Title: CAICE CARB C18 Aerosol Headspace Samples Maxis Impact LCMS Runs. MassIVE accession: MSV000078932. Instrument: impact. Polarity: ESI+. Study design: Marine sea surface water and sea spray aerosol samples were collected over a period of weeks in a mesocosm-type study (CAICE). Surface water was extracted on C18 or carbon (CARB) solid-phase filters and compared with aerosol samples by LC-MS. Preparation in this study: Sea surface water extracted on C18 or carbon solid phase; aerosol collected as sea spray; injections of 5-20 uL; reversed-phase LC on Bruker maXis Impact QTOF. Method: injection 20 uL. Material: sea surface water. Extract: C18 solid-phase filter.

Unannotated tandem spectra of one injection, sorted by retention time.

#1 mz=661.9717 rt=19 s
164.9126: 7
172.9815: 8
248.9585: 10
267.7429: 12
284.8659: 11
305.9610: 8
306.8530: 10
306.9218: 10
374.8660: 11
396.9544: 7
425.8283: 8
426.9657: 13
434.9742: 7
447.8837: 8
477.9833: 5
478.9576: 6
488.9489: 6
508.8104: 9
510.9657: 6
523.2607: 9
539.9953: 11
542.8455: 7
558.9614: 5
586.9906: 6
622.0234: 100
622.1813: 5
623.0447: 6
655.7968: 7

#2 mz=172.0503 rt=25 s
93.0083: 7
93.0252: 6
93.0590: 4
94.0638: 12
95.0074: 8
114.0122: 5
116.0127: 6
118.0720: 5
118.9765: 6
120.0831: 6
121.0220: 5
131.0598: 5
154.0451: 5
158.9860: 4
172.0530: 100

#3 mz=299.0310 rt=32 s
75.0658: 11
107.0841: 12
112.8750: 9
122.0701: 11
173.1125: 8
180.9864: 14
181.9910: 8
182.1198: 13
188.1234: 7
198.9947: 100
199.1886: 5
199.9958: 13
200.9905: 41
201.0678: 6
208.9227: 7
208.9907: 45
209.9904: 10
210.9852: 45
211.9921: 12
219.1361: 8

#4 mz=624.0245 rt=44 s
393.9710: 3
477.9891: 4
540.0059: 13
558.0121: 4
622.0290: 100

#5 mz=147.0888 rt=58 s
61.8877: 5
64.9200: 5
92.0534: 4
111.9366: 7
119.0607: 17
120.0635: 6
131.0581: 51
132.0685: 100
133.0646: 4
134.1051: 4
134.1397: 3
134.1558: 4
145.0750: 9

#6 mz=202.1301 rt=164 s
47.0493: 7
63.0872: 7
98.0042: 10
98.9771: 8
109.8843: 5
119.0585: 8
120.9630: 8
121.0045: 7
123.0805: 10
125.0207: 12
132.0680: 9
134.8685: 10
134.9909: 7
146.0719: 36
147.0578: 9
147.0822: 43
148.0817: 15
152.0773: 8
160.0870: 10
173.0940: 5
174.1054: 6
179.0413: 8
184.1055: 10
185.1125: 10
186.0995: 7
186.1347: 7
202.1341: 100

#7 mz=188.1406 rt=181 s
48.0643: 43
49.0329: 40
79.0333: 40
102.9978: 55
132.0635: 32
132.9586: 43
134.0891: 50
145.0009: 31
145.0831: 59
146.0012: 45
146.0829: 48
147.1013: 44
148.1015: 46
159.0940: 35
160.1131: 100
161.1196: 43
163.0284: 50
183.1733: 35

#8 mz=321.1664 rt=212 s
109.0250: 8
109.0977: 8
110.0991: 6
114.1546: 6
120.0613: 7
133.0777: 8
162.9064: 7
168.9359: 6
178.8923: 6
197.0919: 5
218.0569: 5
221.0817: 11
227.7857: 5
231.8281: 8
236.0986: 5
245.0831: 5
246.2862: 7
247.1077: 6
248.1062: 25
249.1066: 14
261.1141: 5
265.1526: 6
274.1294: 15
285.1176: 6
287.1323: 6
288.1243: 6
290.9598: 7
291.1604: 100
292.1617: 11
293.1722: 6
301.1418: 7
303.1603: 39
304.1656: 6
304.1985: 7
319.1685: 5
319.2289: 6

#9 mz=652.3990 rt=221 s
172.9870: 4
177.1176: 4
213.0038: 4
245.9465: 6
267.9450: 5
271.9145: 4
290.9297: 4
296.1936: 5
309.1978: 4
344.9791: 4
394.0024: 4
402.9159: 4
421.8455: 4
428.8996: 4
432.8291: 4
440.9632: 4
457.9641: 4
477.0539: 5
477.9881: 5
478.9973: 4
508.0577: 4
511.7712: 5
513.0546: 4
522.8520: 4
539.9982: 11
559.0091: 5
563.3382: 4
569.2201: 4
588.8621: 4
621.2896: 4
622.0261: 100
623.0272: 17
624.0358: 4
625.0623: 4
642.2211: 4
649.4679: 4

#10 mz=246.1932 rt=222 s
81.9720: 10
92.0631: 8
114.1271: 13
131.0600: 8
132.9403: 8
133.0754: 100
133.0972: 12
133.1284: 3
134.0760: 10
169.0809: 7
173.1152: 5
184.9756: 8
187.1238: 6
201.1130: 6
216.8315: 7
217.1771: 7
229.1891: 7

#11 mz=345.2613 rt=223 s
65.9836: 9
104.0480: 9
110.0596: 8
111.0130: 8
115.9507: 9
128.8407: 6
129.0146: 8
133.0756: 100
134.0787: 7
158.8033: 8
161.1398: 7
174.1030: 6
178.1592: 5
179.1187: 7
184.8918: 6
186.8845: 6
196.1686: 42
197.1687: 10
197.2010: 8
204.1048: 5
207.0958: 6
212.2151: 7
213.1990: 14
229.1687: 6
246.2054: 6
247.0986: 5
269.1409: 7
287.8210: 3
311.2081: 5
313.2073: 5
327.1906: 4
329.1951: 8
343.1275: 5
345.2612: 7

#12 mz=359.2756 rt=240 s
68.8871: 7
92.0440: 9
105.0321: 11
112.0778: 16
119.0656: 9
133.0760: 100
134.0847: 19
134.8963: 7
163.0778: 15
170.9035: 7
180.9892: 10
200.9945: 9
209.9328: 7
210.1866: 19
212.1862: 10
227.1292: 10
227.2102: 13
228.1553: 8
248.1250: 11
250.8705: 13
256.9654: 10
292.9854: 8
308.2055: 12
329.1250: 9
342.2330: 10
357.1210: 7
357.1736: 11
359.2775: 9

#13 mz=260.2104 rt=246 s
70.9473: 7
88.9547: 5
98.9779: 15
99.0464: 7
104.8650: 4
109.0668: 9
110.9019: 5
128.1472: 9
131.0576: 7
132.0658: 7
133.0763: 100
134.0813: 21
140.0018: 11
145.1063: 9
163.1122: 5
190.1800: 4
200.9662: 5
227.1471: 4
243.1415: 4
243.1787: 5
245.0895: 6

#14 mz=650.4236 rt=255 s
102.9010: 4
128.9513: 5
131.0691: 4
147.1016: 5
172.9791: 5
226.9494: 4
247.0861: 4
249.0216: 6
269.9277: 4
287.0793: 4
306.9570: 4
311.9487: 4
339.9706: 5
351.9502: 5
352.9096: 5
372.8632: 4
386.9749: 5
393.9745: 6
411.9872: 6
458.9781: 4
475.9947: 4
477.9779: 5
490.8553: 5
503.0679: 5
530.8577: 4
531.8340: 4
540.0120: 23
547.4844: 4
547.8986: 4
559.0514: 4
567.7860: 6
568.0820: 4
568.7552: 4
622.0270: 100
622.1821: 4
623.0229: 17

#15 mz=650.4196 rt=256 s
86.0860: 6
103.0777: 7
128.9490: 7
146.9663: 5
148.1040: 5
173.0078: 5
175.0356: 5
209.9673: 5
244.9153: 5
261.1176: 5
264.9813: 5
294.1777: 5
322.9456: 5
334.9550: 5
343.8165: 5
350.0166: 6
351.9475: 5
370.9610: 5
375.9220: 5
413.7771: 5
421.9311: 5
428.8130: 5
477.9824: 5
498.0005: 5
508.7660: 5
540.0082: 10
552.8060: 5
556.3839: 5
558.0208: 6
586.8803: 5
622.0287: 100
622.1719: 6
623.0317: 22
623.1395: 6
624.0407: 8
626.3304: 5

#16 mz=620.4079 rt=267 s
206.9715: 7
227.9240: 6
227.9861: 6
247.9310: 5
248.9229: 7
265.9403: 7
289.9443: 10
290.9348: 9
291.9389: 9
311.9487: 5
311.9802: 5
329.9531: 10
331.9482: 17
333.9529: 8
336.9477: 6
349.9559: 7
351.9596: 12
353.9608: 9
373.9648: 13
393.9707: 25
411.9825: 6
413.9767: 16
414.9739: 7
415.9732: 11
455.9872: 19
456.9870: 5
457.9828: 6
475.9915: 26
477.9893: 38
478.9846: 6
494.0101: 7
540.0065: 100
541.0094: 21
541.0579: 8
558.0167: 51
559.0148: 9

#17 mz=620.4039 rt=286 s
125.9868: 7
243.9452: 9
247.9365: 9
248.9210: 6
269.9386: 10
288.9307: 8
289.9422: 11
290.9201: 8
290.9451: 9
290.9871: 8
291.9395: 8
311.9491: 9
331.9554: 7
332.9362: 7
334.9262: 6
351.9609: 16
352.9376: 6
353.9548: 9
373.9563: 6
391.9774: 7
393.9737: 25
394.9704: 9
395.9683: 11
406.7927: 6
411.9774: 7
413.9798: 20
415.9711: 23
455.9867: 36
475.9903: 26
477.9894: 49
478.9702: 8
494.0143: 7
519.9879: 7
540.0065: 100
541.0088: 14
558.0178: 43

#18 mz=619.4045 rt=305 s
125.9897: 10
186.9606: 9
270.0095: 8
270.9219: 6
274.9364: 8
290.9215: 7
309.9477: 6
311.9533: 6
329.9653: 6
331.9574: 12
332.9521: 9
333.9536: 8
347.9737: 6
351.9623: 9
352.9457: 6
353.9604: 6
373.9677: 10
378.9550: 8
391.9851: 9
393.9727: 23
396.9669: 6
410.1168: 6
411.9883: 8
413.9759: 14
415.9764: 27
455.9909: 36
457.9873: 8
475.9939: 24
477.9905: 49
479.9947: 6
496.0061: 6
498.0053: 6
540.0059: 100
541.0106: 12
558.0168: 15
559.0181: 7

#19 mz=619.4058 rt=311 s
174.9726: 6
206.9714: 6
228.9040: 7
247.9452: 5
269.9296: 7
277.8224: 5
288.9276: 6
289.9461: 7
290.9517: 6
291.9430: 8
304.9730: 5
331.9564: 11
333.9389: 5
334.9258: 6
350.9569: 7
351.9706: 7
353.9651: 5
393.9727: 9
394.0301: 7
395.9718: 8
398.9583: 5
413.9783: 11
414.9633: 7
415.9712: 13
416.9818: 5
455.9878: 12
457.9843: 5
475.9924: 22
477.9850: 28
478.9780: 5
480.3369: 5
510.9846: 6
540.0056: 100
541.0078: 18
558.0182: 32
612.3460: 6

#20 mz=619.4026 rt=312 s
168.9723: 7
169.0007: 8
185.9532: 7
208.9658: 7
225.9769: 7
245.9412: 7
267.9400: 9
269.9375: 8
270.9817: 9
285.9460: 6
287.9457: 6
289.9507: 14
290.9275: 8
329.9618: 11
331.9549: 7
351.9540: 17
352.9448: 8
393.9725: 24
395.9597: 10
413.9836: 13
414.9651: 8
415.9714: 17
416.9703: 7
455.9915: 17
456.9950: 10
457.9870: 7
475.9890: 20
477.9894: 38
493.9999: 8
496.0064: 9
538.8875: 7
540.0049: 100
541.0057: 10
558.0164: 35
559.0218: 6
602.0197: 9

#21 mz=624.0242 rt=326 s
393.9680: 3
475.9938: 3
477.9868: 6
540.0031: 13
558.0135: 5
622.0289: 100

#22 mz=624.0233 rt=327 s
413.9816: 4
455.9871: 4
477.9909: 6
540.0060: 12
558.0134: 4
622.0287: 100

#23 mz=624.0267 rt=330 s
393.9752: 3
455.9925: 3
475.9961: 4
477.9859: 6
540.0040: 12
558.0142: 4
622.0286: 100
622.1339: 3

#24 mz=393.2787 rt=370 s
125.0744: 13
126.0517: 9
133.1032: 9
167.9297: 7
184.8838: 9
186.1351: 10
208.1418: 6
209.1318: 17
210.1261: 9
218.1537: 8
219.1158: 6
230.9303: 11
236.1632: 8
242.9155: 8
250.9523: 8
265.1726: 8
274.1951: 6
275.1701: 10
292.2081: 33
293.1911: 35
294.1880: 12
295.7046: 7
302.1928: 22
303.1889: 21
304.3221: 8
330.2735: 10
337.1646: 8
343.2641: 7
358.2420: 8
359.2438: 10
375.2596: 6
376.1924: 7
376.2596: 100
377.2190: 9
377.2637: 29
390.3625: 7

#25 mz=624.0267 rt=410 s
331.9561: 4
393.9719: 4
415.9709: 3
475.9873: 4
477.9930: 3
540.0049: 16
558.0196: 8
622.0286: 100
624.0285: 3

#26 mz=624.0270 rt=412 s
393.9713: 5
455.9885: 4
475.9931: 3
477.9894: 7
540.0082: 13
558.0142: 5
622.0292: 100

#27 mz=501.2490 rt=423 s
104.9897: 100
141.0676: 66
145.0562: 78
149.0592: 68
159.0806: 67
160.0815: 55
172.9789: 59
182.9449: 76
186.9966: 66
187.9988: 51
201.0847: 55
220.1750: 58
223.0718: 57
223.1198: 61
248.7364: 49
262.9882: 62
264.8781: 59
269.0042: 91
282.9470: 45
291.1980: 72
304.9573: 45
338.1110: 51
338.9662: 66
344.8096: 50
349.8869: 46
359.1874: 55
365.1818: 96
373.8088: 58
385.6817: 63
403.2357: 49
426.8968: 45
441.1641: 50
441.2351: 55
461.2777: 71
462.8379: 59
498.3651: 67

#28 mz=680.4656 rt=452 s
104.9936: 17
172.9793: 17
186.9972: 21
188.9655: 17
209.1328: 22
214.9676: 16
231.9892: 16
269.0028: 33
284.8367: 16
327.0939: 19
339.9711: 19
348.8914: 19
364.9691: 19
365.9955: 15
366.9282: 15
369.9550: 16
383.1310: 20
392.3059: 19
393.9145: 17
433.0117: 20
434.9877: 15
439.2114: 35
461.2094: 20
495.2724: 87
496.2661: 60
515.9053: 15
551.3303: 97
552.3317: 27
553.3245: 22
590.7608: 16
607.3888: 100
608.3867: 38
663.4557: 76
664.4491: 32
665.4570: 17
666.4847: 15

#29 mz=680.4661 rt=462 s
120.9678: 8
121.0662: 9
129.9857: 8
186.9937: 16
266.9019: 8
268.9068: 7
270.0101: 8
273.2251: 9
289.2675: 9
327.0728: 8
338.9018: 8
374.9214: 8
390.9370: 7
433.8941: 9
439.1997: 37
440.2083: 14
440.2923: 8
448.9297: 7
462.8472: 8
476.8355: 8
493.8482: 7
495.2674: 100
496.2658: 22
496.3605: 10
502.0662: 8
551.3288: 58
552.3334: 38
553.3398: 12
607.0052: 8
607.3871: 60
608.3898: 28
609.4030: 8
638.6097: 7
663.4624: 58
664.4578: 25
665.4623: 12

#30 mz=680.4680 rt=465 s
95.9384: 10
104.9947: 11
113.8936: 10
124.0778: 13
128.9582: 9
147.1136: 12
186.9950: 15
203.9743: 9
229.9100: 10
265.9309: 10
268.8998: 9
268.9487: 9
269.0028: 36
274.2182: 9
284.9172: 9
370.9807: 9
383.1503: 14
397.8471: 9
439.2032: 35
495.2665: 100
496.2688: 37
496.3090: 10
496.9731: 9
497.3047: 10
517.0621: 10
534.9116: 9
538.2834: 10
551.3294: 88
551.4517: 9
552.3335: 21
553.3309: 13
607.3853: 63
608.3817: 25
663.4487: 39
664.4636: 31
665.4503: 13

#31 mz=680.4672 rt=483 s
104.9932: 10
128.9538: 8
187.0033: 9
228.9794: 11
269.0046: 24
296.9851: 8
343.1235: 8
363.1784: 9
406.0360: 8
429.0692: 9
435.9465: 8
439.2011: 41
459.5201: 8
462.1496: 9
474.9332: 8
495.2668: 100
495.3320: 12
496.2721: 41
496.3521: 8
497.2630: 8
513.8590: 12
515.4133: 10
516.9901: 8
551.3293: 71
552.3297: 62
553.3414: 12
554.3453: 8
572.9705: 8
580.7938: 8
580.9520: 8
607.3925: 93
607.6974: 8
608.4026: 45
609.3975: 11
663.4533: 65
664.4527: 54

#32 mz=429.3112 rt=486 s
104.9932: 54
128.9515: 30
135.0098: 28
154.9505: 45
172.9402: 35
180.9761: 35
184.8906: 60
186.9957: 100
198.9926: 61
200.9216: 24
222.9801: 42
232.0560: 28
235.8763: 37
254.1157: 33
260.9799: 33
262.8787: 21
262.9821: 34
263.9795: 26
264.9753: 24
269.0011: 46
282.3053: 23
283.8711: 73
293.2003: 28
313.2642: 40
323.1107: 29
343.2681: 26
345.2124: 43
350.2964: 28
357.1028: 26
367.8812: 38
369.1371: 25

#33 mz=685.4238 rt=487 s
107.0204: 10
133.0849: 8
184.8896: 8
186.9892: 9
264.1762: 10
279.9811: 8
286.9312: 8
291.9653: 8
322.9388: 9
324.9502: 9
329.9627: 8
344.9952: 10
346.2806: 8
352.8987: 7
369.9790: 8
378.9783: 8
383.1317: 10
434.9045: 9
448.9963: 8
466.9237: 8
483.7794: 9
496.2690: 10
497.2833: 10
541.1984: 8
550.3128: 9
553.3412: 13
594.9535: 8
607.3961: 8
608.4796: 8
617.2175: 9
660.9464: 8
661.9180: 9
663.2745: 8
664.4473: 14
665.4706: 23
685.4322: 100

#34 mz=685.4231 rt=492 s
187.0044: 84
188.0747: 48
204.0654: 48
215.0347: 42
228.9825: 46
242.8537: 52
262.9823: 47
263.0181: 48
269.9968: 43
311.9738: 52
342.8740: 38
344.9784: 47
348.9578: 38
352.8254: 38
356.9825: 43
363.9064: 40
404.9469: 41
425.1158: 52
434.8801: 49
438.6661: 48
439.2035: 41
440.2063: 88
443.8708: 43
446.9428: 39
459.9166: 41
460.8553: 45
478.1194: 38
496.2641: 81
497.2707: 52
532.9041: 50
551.3214: 47
552.3399: 80
553.3308: 100
554.3137: 44
566.0327: 39
609.4070: 54

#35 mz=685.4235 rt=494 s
140.9614: 6
158.9666: 6
172.9743: 6
184.8976: 5
186.9961: 12
217.1131: 5
228.9808: 12
240.9733: 6
254.9844: 7
264.8913: 6
264.9722: 6
266.8919: 5
273.1033: 5
294.0077: 6
299.0828: 6
301.1981: 7
304.9611: 11
344.9096: 5
440.2503: 6
441.2439: 6
462.1498: 6
495.2498: 6
496.2592: 6
497.2741: 20
503.9524: 6
512.4158: 6
549.1386: 6
552.3306: 8
553.3484: 5
560.8925: 6
609.4103: 7
610.3851: 5
619.5474: 6
666.4766: 8
683.4908: 7
685.4337: 100

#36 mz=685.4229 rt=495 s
165.1226: 43
186.9997: 38
228.9795: 33
254.9958: 38
259.1938: 32
264.9042: 33
266.8970: 33
274.1000: 31
281.9080: 33
294.1546: 31
295.1103: 36
302.8603: 33
302.9814: 31
344.9855: 32
357.1523: 100
394.9732: 33
436.9104: 34
440.2066: 31
441.2042: 47
442.1967: 37
480.7843: 36
496.3006: 41
497.2806: 46
509.9924: 39
511.4080: 39
525.9313: 32
552.3329: 36
555.3397: 54
567.2162: 35
594.9044: 36
607.8723: 34
609.3829: 38
609.4108: 54
663.7517: 41
665.4613: 41
666.4709: 36

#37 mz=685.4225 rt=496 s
105.0058: 60
106.0046: 48
128.9533: 69
186.9992: 73
196.9976: 49
222.9700: 56
226.8810: 47
259.1777: 47
269.0038: 55
310.9001: 47
331.8985: 51
335.9651: 52
348.8873: 73
355.9651: 68
357.1254: 56
369.9820: 56
373.9091: 51
385.1394: 54
418.9881: 48
439.1869: 51
456.9491: 53
495.3175: 64
496.2857: 48
498.3212: 52
499.3338: 52
552.3289: 100
553.3345: 61
553.4621: 52
568.8370: 48
602.2715: 64
605.8491: 58
607.4008: 51
608.4174: 62
609.3955: 62
610.4089: 71
665.4644: 75

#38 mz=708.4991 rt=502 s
104.9920: 25
228.9841: 35
266.9048: 15
267.8966: 15
269.0108: 11
304.9679: 12
305.0165: 13
310.9841: 11
317.9307: 16
322.9355: 12
325.0186: 12
363.1725: 11
365.9305: 12
375.8841: 16
383.1653: 11
392.9640: 11
395.9735: 15
439.1983: 13
445.8420: 12
449.2621: 11
454.8811: 12
464.9710: 15
495.2659: 100
496.2712: 33
551.3260: 49
552.3274: 20
553.3378: 15
584.0186: 12
593.2817: 14
607.3951: 66
608.3885: 61
609.4191: 13
663.4510: 77
663.5700: 12
664.4671: 28
665.4465: 19

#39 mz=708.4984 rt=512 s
104.9852: 12
129.9827: 12
186.9962: 14
228.9821: 36
268.9978: 37
276.9511: 14
281.9473: 13
292.9851: 13
294.0026: 12
304.9742: 14
306.9464: 11
330.8587: 12
360.9111: 11
363.1677: 12
392.9790: 13
439.2023: 51
440.2109: 27
441.2135: 12
495.2657: 100
496.2701: 15
497.2699: 18
498.2755: 12
515.7554: 11
540.8925: 12
551.3278: 99
551.4276: 13
552.3358: 51
553.3406: 25
607.3881: 97
608.3941: 53
608.5328: 14
609.3956: 20
646.9664: 12
663.4502: 59
663.5125: 17
664.4464: 61

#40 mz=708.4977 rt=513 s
175.0386: 8
186.9989: 15
187.9929: 7
222.9682: 9
228.9886: 11
240.9393: 13
255.1883: 7
291.8909: 9
293.9840: 7
307.2328: 8
380.9556: 9
383.1374: 9
388.8752: 7
439.2112: 28
440.1985: 13
440.2428: 7
475.7831: 7
495.2686: 79
496.1528: 10
496.2652: 26
498.2679: 8
548.8869: 8
550.9341: 8
551.3285: 73
552.3309: 77
607.3951: 100
608.3918: 38
609.4044: 11
663.1216: 9
663.4535: 61
664.4543: 22
665.4380: 10
665.4661: 8
665.5152: 7
665.9564: 7
666.4543: 8
